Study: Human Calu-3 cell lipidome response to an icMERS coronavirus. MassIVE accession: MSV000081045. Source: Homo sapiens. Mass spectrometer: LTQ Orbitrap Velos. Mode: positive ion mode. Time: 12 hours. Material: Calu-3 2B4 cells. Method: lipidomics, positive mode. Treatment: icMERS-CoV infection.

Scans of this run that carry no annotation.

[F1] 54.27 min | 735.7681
368.389:100 369.392:97 387.290:39 184.073:33 361.274:15 376.262:8 350.246:7 185.077:7 252.269:5 119.086:4 186.078:4 95.085:4 93.070:3 203.180:3

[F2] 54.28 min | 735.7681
369.419:100 376.287:22 350.298:16 387.307:8 718.620:6 361.320:6 184.057:1 378.272:1 370.388:1

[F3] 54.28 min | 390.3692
390.371:100 292.300:62 372.361:2 95.086:2 341.996:2 179.115:1 298.881:1 297.084:1 347.375:1

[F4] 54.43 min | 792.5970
651.648:100 184.040:50 607.703:20 606.718:6 605.701:3 184.935:3 652.406:3

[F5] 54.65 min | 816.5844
183.969:100 757.571:90 756.608:70 631.632:44 550.370:15 675.610:7 605.682:7 755.611:7 718.542:4 773.601:3 506.418:3 633.644:2 772.563:2 632.576:2

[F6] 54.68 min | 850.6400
651.633:100 768.657:38 729.594:21 792.676:11 749.627:11 791.556:7 665.676:6 752.742:6 730.677:6 832.736:4 709.651:4 637.741:4 763.666:4 221.918:4

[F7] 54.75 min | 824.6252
639.660:100 766.680:89 742.742:42 625.716:34 765.572:33 183.990:30 806.661:21 683.722:20 726.631:7 184.994:7 723.651:7 807.613:7 767.498:6 221.938:6

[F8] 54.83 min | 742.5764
601.613:100 184.034:54 682.601:37 683.563:15 681.796:5 476.405:2 502.406:1

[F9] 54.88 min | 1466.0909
718.666:100 719.672:97 747.626:76 720.657:52 734.822:50 733.712:44 732.768:44 746.722:41 1407.170:36 748.696:36 917.749:21 918.800:20 731.815:13 745.774:11

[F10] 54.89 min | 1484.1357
718.731:100 766.710:75 780.724:14 732.747:11 949.755:9 717.938:7 1425.150:6 767.702:4 901.680:4 768.707:2 716.745:2 742.651:2 792.747:1 803.789:1

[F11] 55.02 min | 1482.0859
766.736:100 716.632:78 747.760:35 735.706:35 746.777:26 748.754:25 734.689:22 780.731:20 736.686:19 764.654:13 730.683:12 690.641:10 1423.225:9 740.644:9

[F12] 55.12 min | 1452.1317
718.705:100 734.684:66 748.701:14 732.741:11 917.731:10 717.911:9 1393.237:5 735.704:5 716.687:4 901.779:4 719.427:3 692.779:2 760.756:1 819.781:1

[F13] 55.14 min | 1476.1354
742.724:100 734.723:92 743.725:90 735.719:85 757.746:15 716.728:13 756.752:13 760.732:13 748.727:13 761.718:12 1418.243:12 749.757:11 717.698:10 918.864:8

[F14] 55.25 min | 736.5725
184.073:100 185.077:26 186.078:10 125.000:2

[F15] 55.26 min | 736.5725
184.048:100 185.035:33 186.059:13 378.406:2 497.515:1

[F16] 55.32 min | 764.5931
184.073:100 185.077:44 186.078:43 187.081:10 125.000:9 127.004:3 104.107:1 188.082:1 98.984:1 126.003:1

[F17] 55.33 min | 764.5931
184.015:100 185.017:54 186.006:49 187.008:11 705.602:11 188.071:2 499.494:2

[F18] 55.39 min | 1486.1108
744.844:100 768.795:55 782.737:49 718.754:31 726.839:29 742.772:23 744.043:16 1427.211:14 732.822:12 756.824:11 884.863:7 577.766:7 769.541:6 720.436:6

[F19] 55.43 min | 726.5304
365.327:100 364.349:95 707.655:33 362.344:32 366.309:29 361.350:23 708.672:23 363.396:13 601.619:8 266.320:3 267.327:2 602.714:2 667.671:1 269.316:1

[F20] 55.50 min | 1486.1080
744.739:100 782.742:82 758.698:41 728.639:36 720.712:22 719.021:20 770.625:20 669.838:20 719.743:17 1429.240:16 760.594:16 717.879:14 599.629:13 504.426:11

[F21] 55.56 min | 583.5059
279.297:100 565.622:28 269.252:18 285.244:16 491.596:13 509.591:10 203.174:9 277.260:8 267.232:6 287.268:6 547.623:5 135.068:5 201.152:5 261.262:4

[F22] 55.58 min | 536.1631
281.051:100 299.062:65 415.037:52 149.045:45 147.066:16 344.977:16 341.018:15 221.085:13 326.966:13 223.064:11 359.029:11 167.056:5 239.095:4 503.108:3

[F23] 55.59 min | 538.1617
283.049:100 417.035:88 281.051:88 149.045:77 301.059:64 299.062:61 282.052:39 300.062:26 147.066:26 343.016:21 346.974:20 151.042:19 328.964:16 221.085:15

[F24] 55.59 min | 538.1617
521.146:100 505.145:41 283.014:11 281.023:8 282.027:4 504.181:3 301.040:3 299.073:2 300.083:1

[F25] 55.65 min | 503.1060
281.051:100 149.045:100 299.062:67 415.037:57 344.977:39 147.066:37 326.966:31 221.085:30 341.018:25 359.029:16 167.056:11 239.095:8 399.005:2 324.987:2

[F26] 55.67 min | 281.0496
263.230:100 264.246:68 245.272:34 265.117:29 267.079:20 181.216:8 163.121:7 142.114:6 221.174:6 81.095:4 184.180:4 111.013:4 152.981:4 189.174:3

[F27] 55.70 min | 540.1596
283.049:100 419.033:78 301.059:77 149.045:53 285.046:41 151.042:37 284.049:33 282.052:33 281.052:30 303.056:28 302.060:26 417.035:25 299.061:20 418.035:20

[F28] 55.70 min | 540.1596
523.184:100 507.203:39 283.083:11 285.077:6 284.066:4 506.345:3 282.095:3 301.120:3 281.115:3 521.529:2 299.069:1 300.129:1 303.133:1

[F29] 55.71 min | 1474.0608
750.623:100 724.704:55 364.343:15 390.219:14 361.389:10 387.341:10 972.896:10 782.663:9 583.574:9 946.890:8 744.707:8 706.606:7 732.801:5 724.032:5

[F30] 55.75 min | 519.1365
281.051:100 299.062:60 149.045:48 344.976:21 415.037:17 147.066:16 326.966:16 221.085:13 341.018:10 359.028:10 167.056:6 223.064:5 225.043:4 239.095:3

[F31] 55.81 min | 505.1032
149.045:100 417.035:57 283.048:57 281.051:49 301.059:34 147.066:34 299.062:32 346.974:31 282.052:25 151.042:25 328.964:22 343.016:21 221.085:19 344.976:15

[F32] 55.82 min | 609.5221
279.246:100 591.573:37 305.295:22 311.323:8 285.220:7 269.195:7 517.584:7 287.238:6 535.572:5 261.215:5 201.116:4 277.320:4 213.112:4 203.165:4

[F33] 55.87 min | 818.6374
183.997:100 760.710:51 759.659:29 633.679:18 677.768:10 552.507:5 758.573:4 800.855:4 676.825:4 504.377:3 695.436:2 505.702:2 632.746:2 605.697:2

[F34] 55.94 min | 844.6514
184.073:100 785.541:15 661.546:11 146.982:10 639.576:5 740.835:3 599.565:3 660.539:3 167.125:3 217.139:2 625.449:2

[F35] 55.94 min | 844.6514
785.692:100 786.737:72 659.729:23 784.664:17 184.009:10 661.653:4 826.752:4 660.717:2 562.409:1 639.805:1 787.723:1 808.787:1 703.710:1 827.843:1

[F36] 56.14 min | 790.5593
605.642:100 731.597:52 184.014:52 185.008:22 186.010:17 649.592:4 187.023:3 747.691:3 607.698:1 692.675:1 524.529:1

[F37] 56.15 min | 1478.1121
718.663:100 760.651:91 692.701:38 786.738:20 774.751:17 744.848:12 943.875:10 732.707:9 1419.307:7 734.858:7 761.754:7 748.744:6 706.789:6 716.728:5

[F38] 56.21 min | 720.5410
184.073:100 579.526:19 185.077:16 186.078:5 577.518:2 252.271:2 578.526:2 125.000:1 97.101:1 280.300:1 598.144:1 95.084:1 583.333:1 90.947:1

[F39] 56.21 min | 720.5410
579.565:100 183.949:21 578.641:19 577.587:10 184.968:3

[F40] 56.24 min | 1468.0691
750.673:100 577.664:52 734.783:50 718.726:37 390.394:30 707.744:27 761.742:26 735.787:24 733.658:22 941.039:11 760.668:11 706.708:10 708.708:10 1409.408:9

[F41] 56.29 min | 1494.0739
761.634:100 760.698:98 735.720:95 734.655:89 733.656:28 777.694:27 776.667:25 775.798:22 1436.228:16 762.643:14 945.757:13 577.612:13 774.745:12 748.717:10

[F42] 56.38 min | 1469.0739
611.569:100 752.702:96 718.620:39 751.734:24 577.679:22 1410.273:15 734.711:14 735.881:14 603.643:13 750.630:13 1452.137:11 721.754:9 390.272:9 932.985:9

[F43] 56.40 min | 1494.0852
734.696:100 760.678:100 733.712:50 761.711:35 732.692:30 762.755:19 774.705:18 748.749:13 1435.116:10 775.803:8 776.826:8 943.785:7 944.814:7 747.774:6

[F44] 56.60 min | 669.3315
295.317:100 652.296:93 340.035:38 650.900:6 649.884:3 181.174:2 151.147:1 312.389:1 165.135:1 137.139:1 179.192:1 125.054:1 221.208:1

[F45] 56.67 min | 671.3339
654.184:100 295.270:53 297.279:30 296.267:21 342.004:19 340.097:12 266.314:7 341.034:6 277.283:6 279.281:3 651.396:2 652.429:2 655.001:1 267.313:1

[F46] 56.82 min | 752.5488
393.330:100 390.306:89 392.345:72 611.575:67 365.284:61 734.627:61 394.302:52 364.287:47 360.296:29 363.311:28 366.289:27 388.323:25 389.342:18 361.297:17

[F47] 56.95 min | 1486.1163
768.704:100 718.634:90 627.670:11 782.871:9 577.623:7 767.981:6 901.702:5 732.645:5 770.786:4 766.924:4 769.568:3 1036.969:2 478.451:2 720.759:2

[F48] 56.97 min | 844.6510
659.754:100 786.776:58 785.799:47 826.865:16 183.991:12 703.822:11 784.760:9 462.494:7 309.835:6 645.767:4 484.526:4 463.431:3 661.656:3 361.377:2

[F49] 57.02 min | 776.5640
184.017:100 390.315:98 387.337:32 184.988:23 758.636:20 418.410:18 364.291:7 416.375:5 413.337:5 186.034:4 591.695:4 732.614:4 359.340:4 635.635:3

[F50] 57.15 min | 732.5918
184.014:100 591.629:71 577.625:10 294.307:2 634.639:2 266.256:1 633.659:1 714.757:1

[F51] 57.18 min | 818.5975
184.040:100 759.692:72 633.738:27 550.484:17 677.712:12 758.689:11 775.670:10 774.681:8 676.731:6 508.610:3 635.711:3 760.834:2 619.740:1

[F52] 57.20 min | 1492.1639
774.707:100 775.708:98 718.690:93 719.674:80 789.726:16 788.702:16 732.684:13 733.725:12 1434.215:9 958.784:9 957.742:8 745.700:5 748.703:5 744.659:4

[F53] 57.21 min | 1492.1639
774.690:100 718.644:81 788.676:15 732.669:12 957.695:8 1433.175:6 748.676:5 744.632:4 901.813:4 746.696:4 745.678:3 747.679:3 478.376:1 859.842:1

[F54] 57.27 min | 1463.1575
720.674:100 744.650:75 719.809:25 745.664:20 758.682:13 746.655:13 734.682:12 718.701:12 927.705:9 1405.172:7 903.714:5 733.717:3 759.713:3 760.838:2

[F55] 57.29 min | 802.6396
184.022:100 390.351:22 185.025:19 416.337:14 603.654:10 413.384:9 784.806:6 442.366:5 743.562:4 185.986:4 387.428:4 744.759:4 759.680:2 661.819:2

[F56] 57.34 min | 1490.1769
745.762:100 744.766:72 746.730:66 759.749:15 760.757:10 758.731:9 928.835:7 1431.277:6 929.848:5 927.849:4 770.778:3 720.859:2 504.471:2 869.802:1

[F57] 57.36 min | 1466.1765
184.073:100 185.077:12 125.000:11 98.984:4 186.078:3 104.107:2 198.089:1

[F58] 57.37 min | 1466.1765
721.679:100 720.711:84 745.683:67 746.658:67 722.655:51 744.685:40 760.681:12 759.706:12 1407.147:11 734.695:11 735.698:11 928.745:9 929.716:8 758.669:6

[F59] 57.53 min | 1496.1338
184.073:100 185.077:20 186.077:11 125.000:10 104.108:4 98.984:3 225.804:3 182.085:3 1376.747:3 1100.073:3 480.397:3 764.677:3 242.983:3 1188.223:2

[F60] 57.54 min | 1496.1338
721.704:100 722.755:97 748.866:92 1125.167:79 749.730:77 776.716:75 747.806:64 775.711:64 750.822:60 1124.323:57 1137.632:54 723.740:48 1136.777:43 720.829:30
